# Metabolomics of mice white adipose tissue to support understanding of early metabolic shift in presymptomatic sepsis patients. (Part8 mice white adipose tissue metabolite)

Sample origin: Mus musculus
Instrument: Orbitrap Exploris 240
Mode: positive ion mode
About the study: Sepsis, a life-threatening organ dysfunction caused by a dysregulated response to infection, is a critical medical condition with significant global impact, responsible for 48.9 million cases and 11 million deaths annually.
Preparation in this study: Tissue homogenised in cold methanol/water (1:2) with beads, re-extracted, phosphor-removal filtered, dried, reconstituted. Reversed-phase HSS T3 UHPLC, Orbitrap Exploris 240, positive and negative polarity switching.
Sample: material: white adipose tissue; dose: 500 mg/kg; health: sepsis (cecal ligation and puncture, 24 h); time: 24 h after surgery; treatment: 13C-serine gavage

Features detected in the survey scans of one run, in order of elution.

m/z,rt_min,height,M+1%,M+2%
789.793,7.30,2.4e5,-,-
179.107,7.31,1.0e6,-,-
204.105,7.31,8.1e5,-,-
894.516,7.31,5.3e5,159,-
301.041,7.31,3.8e5,-,-
195.138,7.31,2.7e5,-,-
101.096,7.32,1.5e6,-,-
155.107,7.32,1.1e6,-,-
83.085,7.32,5.5e5,-,-
195.099,7.32,5.5e5,-,-
173.117,7.32,5.2e5,-,-
109.101,7.32,5.2e5,-,-
154.123,7.32,4.3e5,-,-
187.133,7.32,2.8e5,-,-
137.096,7.32,2.5e5,-,-
317.160,7.32,1.7e5,-,-
607.598,7.33,9.3e5,-,-
607.347,7.33,8.1e5,90,-
358.270,7.33,6.7e5,-,-
714.413,7.33,6.6e5,67,-
714.664,7.33,5.2e5,-,-
400.291,7.33,2.0e5,-,-
693.149,7.34,1.3e6,-,-
692.897,7.34,8.0e5,120,-
383.264,7.34,5.2e5,-,-
817.120,7.34,4.8e5,-,-
213.149,7.34,2.5e5,-,-
861.414,7.34,2.5e5,-,-
129.091,7.36,6.9e5,-,-
198.149,7.37,1.5e6,-,-
155.016,7.37,7.5e5,-,-
283.030,7.37,6.1e5,-,-
163.039,7.37,4.6e5,-,-
177.127,7.38,9.5e5,-,-
186.149,7.38,4.9e5,-,-
89.071,7.39,1.3e6,-,-
738.039,7.39,5.3e5,-,-
85.065,7.39,4.0e5,-,-
90.977,7.39,2.5e5,-,-
243.088,7.40,1.4e6,-,-
